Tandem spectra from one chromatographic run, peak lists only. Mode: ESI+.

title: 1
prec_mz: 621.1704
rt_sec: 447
mz_array: [133.085, 177.112, 124.079, 146.093, 102.066, 155.098, 221.138, 199.125, 243.151, 265.165, 321.073, 168.107, 188.103, 144.076]
intensity_array: [999, 540, 440, 324, 300, 277, 217, 205, 178, 143, 141, 126, 125, 102]

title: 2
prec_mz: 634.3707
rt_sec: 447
mz_array: [133.085, 177.112, 124.079, 102.066, 155.098, 146.093, 221.139, 199.125, 166.090, 168.107, 188.103, 265.165, 243.151, 144.076]
intensity_array: [999, 817, 525, 447, 374, 365, 286, 235, 216, 198, 174, 144, 133, 130]

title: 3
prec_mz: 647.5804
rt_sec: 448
mz_array: [133.085, 177.112, 102.066, 124.080, 146.093, 221.138, 166.090, 144.076, 188.103, 155.098, 199.125, 265.164, 243.152, 210.116]
intensity_array: [999, 606, 405, 395, 318, 272, 269, 266, 251, 235, 185, 179, 158, 158]

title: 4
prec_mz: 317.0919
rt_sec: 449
mz_array: [116.015, 214.069, 162.022, 144.011, 129.069, 317.094, 156.080, 181.088, 187.057, 115.053, 117.017, 168.079, 171.026, 128.060]
intensity_array: [999, 494, 369, 290, 235, 235, 206, 134, 71, 57, 56, 49, 49, 48]

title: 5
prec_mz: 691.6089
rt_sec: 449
mz_array: [133.085, 177.112, 124.080, 102.066, 221.139, 146.093, 155.098, 199.126, 168.107, 166.090, 243.151, 144.076, 117.090, 265.164]
intensity_array: [999, 587, 455, 358, 312, 310, 262, 223, 170, 169, 158, 156, 150, 145]

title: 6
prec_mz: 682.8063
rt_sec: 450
mz_array: [133.085, 177.112, 124.080, 146.093, 221.139, 155.099, 102.066, 166.090, 188.103, 199.125, 144.076, 210.115, 243.150, 265.163]
intensity_array: [999, 660, 435, 363, 295, 288, 255, 223, 212, 181, 170, 139, 135, 133]

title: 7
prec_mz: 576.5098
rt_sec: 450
mz_array: [133.085, 177.112, 124.080, 102.066, 146.093, 221.138, 155.098, 199.125, 168.107, 166.089, 243.151, 144.076, 190.119, 188.103]
intensity_array: [999, 641, 554, 431, 417, 319, 318, 252, 251, 140, 137, 127, 120, 117]

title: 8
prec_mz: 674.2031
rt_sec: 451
mz_array: [133.085, 177.112, 124.080, 102.066, 146.093, 221.138, 155.099, 144.076, 188.103, 199.125, 166.089, 355.270, 265.164, 168.107]
intensity_array: [999, 580, 450, 327, 311, 272, 262, 235, 196, 188, 171, 161, 159, 153]

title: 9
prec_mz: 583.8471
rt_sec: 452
mz_array: [133.085, 124.080, 177.112, 102.066, 146.093, 155.098, 221.139, 199.125, 168.107, 166.090, 303.099, 188.103, 190.120, 243.150]
intensity_array: [999, 644, 582, 544, 490, 316, 246, 194, 164, 146, 146, 135, 130, 127]

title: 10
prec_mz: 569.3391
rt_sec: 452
mz_array: [133.085, 124.080, 177.112, 102.066, 146.093, 155.098, 221.139, 168.107, 199.125, 144.076, 166.090, 190.119, 188.104, 243.151]
intensity_array: [999, 582, 533, 452, 413, 267, 254, 192, 180, 122, 121, 109, 103, 101]

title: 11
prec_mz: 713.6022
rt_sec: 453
mz_array: [133.085, 177.112, 124.079, 102.066, 221.138, 146.092, 199.125, 166.089, 144.075, 155.099, 168.107, 188.103, 265.164, 243.152]
intensity_array: [999, 570, 397, 307, 292, 259, 249, 228, 190, 183, 170, 168, 168, 140]

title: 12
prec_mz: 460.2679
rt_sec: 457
mz_array: [124.080, 133.085, 183.080, 460.272, 241.119, 301.980, 102.066, 177.112, 155.085, 155.098, 119.086, 443.280, 443.778, 242.123]
intensity_array: [999, 922, 732, 721, 618, 605, 599, 474, 470, 454, 273, 250, 228, 217]

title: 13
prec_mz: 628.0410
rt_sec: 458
mz_array: [133.085, 177.112, 124.080, 102.066, 146.093, 155.099, 221.138, 168.107, 199.125, 144.076, 166.090, 265.164, 190.119, 188.103]
intensity_array: [999, 675, 565, 401, 355, 270, 256, 205, 193, 158, 151, 148, 142, 127]

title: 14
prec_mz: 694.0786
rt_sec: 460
mz_array: [133.085, 124.080, 102.066, 177.112, 146.093, 144.076, 166.090, 188.102, 168.107, 117.090, 155.098, 221.139, 210.116, 131.069]
intensity_array: [999, 519, 515, 370, 264, 254, 172, 135, 129, 114, 114, 102, 90, 77]

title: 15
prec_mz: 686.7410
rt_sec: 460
mz_array: [133.085, 124.080, 102.066, 177.111, 146.093, 144.076, 166.090, 155.098, 168.106, 188.103, 117.090, 210.116, 221.139, 131.070]
intensity_array: [999, 436, 417, 338, 259, 172, 171, 159, 126, 121, 104, 85, 76, 71]

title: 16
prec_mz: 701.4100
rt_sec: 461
mz_array: [133.085, 177.112, 102.066, 124.080, 146.093, 221.139, 155.099, 199.125, 144.076, 166.090, 117.090, 188.103, 265.165, 168.107]
intensity_array: [999, 627, 450, 435, 389, 296, 260, 202, 199, 170, 168, 168, 165, 157]

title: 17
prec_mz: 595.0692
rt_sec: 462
mz_array: [133.085, 177.112, 124.080, 102.066, 146.093, 221.138, 155.098, 199.125, 168.107, 166.090, 144.076, 117.090, 265.165, 188.103]
intensity_array: [999, 575, 541, 466, 426, 305, 258, 218, 212, 159, 145, 135, 115, 114]

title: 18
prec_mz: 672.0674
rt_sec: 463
mz_array: [133.085, 124.080, 102.066, 146.093, 177.112, 144.076, 166.090, 168.106, 232.129, 155.098, 188.103, 221.138, 210.117, 117.091]
intensity_array: [999, 524, 507, 369, 355, 354, 188, 130, 109, 104, 102, 101, 93, 76]

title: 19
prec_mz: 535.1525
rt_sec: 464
mz_array: [133.085, 324.159, 102.066, 124.080, 283.120, 134.026, 356.132, 402.137, 177.112, 146.093, 325.163, 220.096, 166.090, 144.075]
intensity_array: [999, 865, 774, 705, 634, 546, 336, 319, 271, 230, 205, 138, 132, 119]

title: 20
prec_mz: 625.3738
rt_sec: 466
mz_array: [133.085, 102.066, 124.080, 146.093, 177.112, 144.076, 155.099, 168.107, 166.090, 188.103, 117.090, 134.088, 210.117, 131.069]
intensity_array: [999, 840, 698, 425, 318, 225, 132, 116, 116, 103, 86, 85, 84, 80]

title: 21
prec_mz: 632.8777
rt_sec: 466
mz_array: [133.085, 124.080, 102.066, 177.112, 146.093, 144.077, 166.090, 155.099, 168.107, 188.103, 117.090, 221.139, 232.129, 210.116]
intensity_array: [999, 636, 594, 380, 274, 217, 203, 192, 158, 96, 89, 79, 74, 64]

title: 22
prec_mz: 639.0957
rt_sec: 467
mz_array: [133.085, 102.066, 124.080, 177.112, 146.093, 144.076, 155.098, 166.090, 188.104, 168.107, 190.120, 117.090, 221.138, 232.129]
intensity_array: [999, 568, 495, 380, 265, 177, 139, 107, 91, 86, 81, 76, 70, 70]

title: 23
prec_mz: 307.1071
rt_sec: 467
mz_array: [116.015, 162.022, 112.020, 144.011, 204.084, 131.072, 130.065, 119.085, 307.111, 146.096, 105.069, 129.069, 161.042, 128.061]
intensity_array: [999, 223, 215, 193, 177, 153, 127, 96, 95, 95, 88, 86, 72, 68]

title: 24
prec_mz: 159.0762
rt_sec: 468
mz_array: [115.053, 117.069, 128.061, 116.060, 144.056, 141.069, 105.069, 131.085, 129.068, 155.059, 127.054, 145.061, 131.049, 118.072]
intensity_array: [999, 522, 483, 344, 243, 199, 144, 114, 112, 99, 97, 54, 47, 39]

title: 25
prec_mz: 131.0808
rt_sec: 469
mz_array: [115.054, 128.061, 116.057, 105.070, 112.956, 103.058, 106.989, 106.069, 108.989, 129.062]
intensity_array: [999, 868, 445, 246, 246, 152, 125, 99, 99, 78]

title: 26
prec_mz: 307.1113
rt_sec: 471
mz_array: [116.015, 162.022, 144.011, 112.021, 204.084, 131.072, 130.065, 119.085, 146.096, 307.112, 128.061, 129.068, 118.064, 161.042]
intensity_array: [999, 213, 209, 187, 160, 139, 114, 106, 100, 91, 82, 73, 67, 62]

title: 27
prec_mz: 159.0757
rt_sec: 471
mz_array: [117.069, 115.053, 128.061, 116.062, 144.056, 141.070, 129.068, 155.059, 105.072, 131.082, 127.053, 131.047, 102.044, 118.074]
intensity_array: [999, 872, 792, 304, 278, 261, 223, 162, 124, 110, 93, 91, 88, 82]

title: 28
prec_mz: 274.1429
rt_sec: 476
mz_array: [105.033, 190.089, 133.031, 123.043, 144.082, 165.070, 106.035, 109.100, 95.084, 180.138, 197.131, 129.068, 135.024, 179.070]
intensity_array: [999, 324, 307, 290, 199, 181, 158, 106, 105, 102, 102, 94, 82, 80]

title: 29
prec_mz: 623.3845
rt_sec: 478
mz_array: [623.387, 133.085, 102.066, 124.080, 177.112, 146.093, 144.076, 155.098, 323.052, 117.090, 166.090, 168.107, 131.070, 134.088]
intensity_array: [999, 574, 401, 354, 211, 192, 77, 72, 64, 62, 58, 56, 45, 43]

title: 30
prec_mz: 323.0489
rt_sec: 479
mz_array: [135.091, 245.078, 106.064, 118.064, 137.045, 98.983, 185.167, 248.176, 213.159, 189.140, 136.093, 276.173, 152.945, 253.227]
intensity_array: [999, 306, 276, 253, 198, 182, 109, 97, 84, 61, 57, 50, 49, 39]

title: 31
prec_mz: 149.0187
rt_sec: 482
mz_array: [121.027, 121.040, 103.053, 105.043, 104.063, 107.045, 134.920, 131.976, 95.995, 126.044, 122.030, 147.081, 106.063, 131.048]
intensity_array: [999, 706, 314, 171, 128, 107, 81, 78, 76, 76, 71, 71, 67, 67]

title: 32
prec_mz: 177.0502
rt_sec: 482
mz_array: [149.023, 121.028, 150.026, 122.033, 155.059, 117.069, 101.001, 128.063, 127.053, 103.052, 113.962, 105.042, 100.929, 106.064]
intensity_array: [999, 745, 124, 85, 84, 80, 69, 61, 31, 25, 22, 22, 20, 20]

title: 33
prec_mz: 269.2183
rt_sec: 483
mz_array: [105.032, 123.042, 95.083, 97.969, 229.086, 179.070, 100.074, 136.973, 106.047, 187.027, 220.088, 137.022, 255.121, 106.035]
intensity_array: [999, 287, 152, 148, 134, 124, 110, 106, 97, 90, 90, 88, 85, 81]

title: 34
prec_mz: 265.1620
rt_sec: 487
mz_array: [105.069, 112.020, 120.043, 178.034, 100.020, 99.012, 220.091, 192.092, 137.005, 191.087, 219.084, 120.080, 140.999, 117.070]
intensity_array: [999, 220, 171, 156, 149, 148, 128, 94, 87, 81, 72, 68, 68, 61]

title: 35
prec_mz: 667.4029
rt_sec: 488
mz_array: [133.085, 124.080, 102.066, 177.112, 146.093, 155.099, 117.090, 144.076, 166.089, 168.106, 188.103, 134.088, 199.126, 190.120]
intensity_array: [999, 602, 590, 346, 316, 177, 149, 144, 127, 110, 68, 67, 61, 60]

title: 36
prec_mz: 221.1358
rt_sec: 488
mz_array: [149.023, 178.077, 179.086, 154.078, 191.085, 141.069, 152.061, 153.071, 181.064, 121.028, 165.070, 115.054, 182.071, 128.062]
intensity_array: [999, 713, 392, 387, 381, 353, 277, 250, 244, 214, 194, 190, 159, 143]

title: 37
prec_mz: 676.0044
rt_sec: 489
mz_array: [133.085, 124.080, 102.066, 177.112, 146.094, 155.097, 672.133, 672.383, 673.875, 671.879, 125.083, 117.090, 131.070, 658.868]
intensity_array: [999, 555, 509, 413, 401, 181, 145, 144, 113, 90, 85, 82, 79, 78]

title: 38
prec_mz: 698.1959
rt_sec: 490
mz_array: [133.085, 124.079, 102.067, 146.094, 177.113, 117.090, 221.139, 694.395, 144.077, 155.099, 168.107, 694.144, 694.646, 99.078]
intensity_array: [999, 648, 534, 418, 330, 128, 120, 118, 108, 107, 93, 93, 91, 86]

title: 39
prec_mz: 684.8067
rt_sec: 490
mz_array: [133.085, 124.080, 102.066, 683.138, 177.112, 146.094, 682.887, 166.090, 681.051, 681.384, 131.069, 117.090, 155.098, 144.076]
intensity_array: [999, 623, 512, 374, 344, 250, 243, 167, 152, 148, 137, 133, 133, 129]

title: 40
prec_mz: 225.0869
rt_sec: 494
mz_array: [149.023, 121.027, 178.079, 150.026, 134.954, 141.069, 225.090, 128.063, 179.086, 192.092, 100.930, 155.994, 181.099, 154.078]
intensity_array: [999, 335, 232, 209, 151, 108, 104, 99, 99, 90, 89, 83, 82, 79]

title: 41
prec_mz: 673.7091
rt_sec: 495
mz_array: [133.085, 102.066, 124.080, 177.112, 146.093, 144.077, 166.090, 117.090, 188.103, 155.098, 168.107, 134.089, 131.069, 190.119]
intensity_array: [999, 727, 605, 452, 431, 277, 265, 190, 160, 127, 119, 105, 80, 78]

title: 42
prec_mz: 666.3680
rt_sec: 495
mz_array: [133.085, 124.080, 177.112, 102.066, 146.093, 221.138, 155.099, 117.090, 144.077, 166.090, 188.103, 199.124, 168.107, 232.130]
intensity_array: [999, 493, 489, 334, 334, 242, 229, 204, 190, 188, 185, 179, 159, 120]

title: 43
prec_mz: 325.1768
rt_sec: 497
mz_array: [325.180, 120.080, 117.069, 198.221, 166.088, 115.053, 261.183, 310.159, 170.957, 118.073, 121.082, 103.053, 131.049, 168.917]
intensity_array: [999, 532, 180, 91, 77, 55, 52, 40, 36, 30, 30, 27, 25, 25]

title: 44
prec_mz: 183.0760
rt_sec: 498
mz_array: [155.085, 115.053, 165.070, 128.061, 129.068, 153.069, 152.062, 154.077, 127.052, 155.062, 156.090, 141.069, 116.058, 166.072]
intensity_array: [999, 930, 892, 867, 859, 806, 320, 314, 261, 200, 144, 134, 119, 116]

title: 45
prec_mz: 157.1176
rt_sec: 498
mz_array: [129.068, 128.061, 115.053, 127.055, 152.062, 155.085, 153.070, 154.074, 155.060, 130.073, 142.077, 100.990, 116.061, 141.069]
intensity_array: [999, 829, 780, 567, 454, 418, 373, 303, 256, 194, 139, 110, 100, 100]

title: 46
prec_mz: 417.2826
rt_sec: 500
mz_array: [149.023, 183.080, 119.084, 155.085, 239.036, 257.050, 117.069, 417.286, 143.086, 241.057, 165.071, 195.045, 150.026, 153.072]
intensity_array: [999, 792, 769, 669, 562, 348, 281, 191, 190, 163, 156, 153, 146, 146]

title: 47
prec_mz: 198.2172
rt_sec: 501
mz_array: [115.053, 155.085, 128.061, 153.069, 129.069, 117.069, 155.060, 154.076, 165.070, 141.069, 127.053, 152.061, 116.060, 156.089]
intensity_array: [999, 995, 591, 583, 471, 400, 286, 273, 262, 169, 166, 145, 143, 123]

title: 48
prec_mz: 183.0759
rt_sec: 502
mz_array: [155.085, 165.070, 153.069, 115.053, 128.061, 129.069, 154.076, 155.060, 152.061, 127.053, 141.069, 181.065, 166.074, 156.088]
intensity_array: [999, 984, 910, 881, 560, 394, 390, 335, 321, 244, 158, 148, 142, 124]

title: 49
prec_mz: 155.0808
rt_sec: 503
mz_array: [128.061, 153.069, 115.053, 155.084, 152.062, 129.068, 127.054, 126.046, 116.058, 145.064, 142.076, 151.054, 102.046, 141.069]
intensity_array: [999, 744, 708, 644, 457, 414, 371, 111, 85, 67, 63, 62, 59, 58]

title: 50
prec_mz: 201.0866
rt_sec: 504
mz_array: [155.085, 115.053, 128.061, 153.069, 129.069, 117.069, 143.085, 155.060, 165.070, 154.077, 141.069, 127.053, 156.088, 183.080]
intensity_array: [999, 914, 853, 545, 505, 428, 378, 319, 272, 234, 178, 155, 132, 127]

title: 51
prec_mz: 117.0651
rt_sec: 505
mz_array: [115.054]
intensity_array: [999]

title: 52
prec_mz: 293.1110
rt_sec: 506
mz_array: [117.069, 131.085, 115.054, 95.083, 223.148, 105.031, 181.102, 118.071, 121.099, 132.085, 141.072, 154.078, 109.100, 220.087]
intensity_array: [999, 393, 154, 153, 135, 124, 124, 95, 91, 85, 81, 71, 67, 65]

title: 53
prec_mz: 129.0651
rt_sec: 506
mz_array: [102.046, 116.059, 115.054, 126.050, 129.064, 127.063, 105.042]
intensity_array: [999, 999, 766, 533, 350, 316, 250]

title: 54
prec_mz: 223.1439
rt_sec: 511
mz_array: [191.085, 149.023, 189.068, 192.093, 121.028, 165.071, 123.024, 165.052, 126.003, 220.089, 134.956, 181.101, 205.125, 105.069]
intensity_array: [999, 974, 505, 501, 303, 303, 252, 213, 198, 184, 177, 173, 166, 162]

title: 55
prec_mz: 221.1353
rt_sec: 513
mz_array: [191.085, 149.023, 192.095, 134.955, 190.077, 165.069, 121.028, 115.053, 152.965, 105.043, 153.015, 132.935, 145.022, 144.029]
intensity_array: [999, 682, 401, 308, 296, 249, 237, 173, 161, 155, 129, 111, 111, 103]

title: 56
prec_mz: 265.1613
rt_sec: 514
mz_array: [192.092, 191.085, 220.090, 163.088, 204.097, 134.955, 172.053, 117.069, 133.969, 142.925, 116.979, 118.072, 155.087, 165.071]
intensity_array: [999, 909, 436, 345, 276, 266, 266, 223, 213, 207, 202, 202, 191, 191]

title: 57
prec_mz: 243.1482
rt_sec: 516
mz_array: [120.080, 98.059, 154.074, 105.069, 191.085, 182.153, 103.052, 153.894, 117.070, 95.085, 104.996, 194.069, 131.085, 240.101]
intensity_array: [999, 639, 465, 453, 447, 430, 412, 401, 395, 372, 360, 308, 279, 250]

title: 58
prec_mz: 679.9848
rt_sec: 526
mz_array: [133.085, 679.988, 124.080, 177.112, 102.066, 255.140, 677.189, 117.090, 155.100, 671.187, 221.140, 144.076, 146.092, 213.091]
intensity_array: [999, 638, 451, 385, 330, 256, 207, 200, 176, 150, 141, 130, 130, 120]

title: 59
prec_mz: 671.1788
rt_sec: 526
mz_array: [133.086, 124.079, 255.137, 146.093, 213.090, 102.066, 671.183, 99.080, 410.184, 155.096, 221.138, 177.112, 117.090, 254.139]
intensity_array: [999, 541, 460, 435, 305, 267, 267, 258, 249, 222, 211, 204, 198, 155]

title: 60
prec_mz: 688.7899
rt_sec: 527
mz_array: [133.085, 124.080, 177.112, 102.066, 157.064, 255.138, 155.097, 688.794, 99.079, 144.077, 199.125, 213.092, 166.089, 221.139]
intensity_array: [999, 652, 507, 325, 269, 256, 178, 166, 162, 160, 128, 125, 121, 120]

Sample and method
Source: Photorhabdus or Xenorhabdus
Instrument: impact
Preparation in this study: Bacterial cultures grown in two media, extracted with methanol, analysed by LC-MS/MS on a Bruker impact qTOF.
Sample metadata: method: Bruker impact qTOF LC-MS/MS; material: bacterial culture extract; extract: methanol
Title: PhotoXeno Thai screen
Accession: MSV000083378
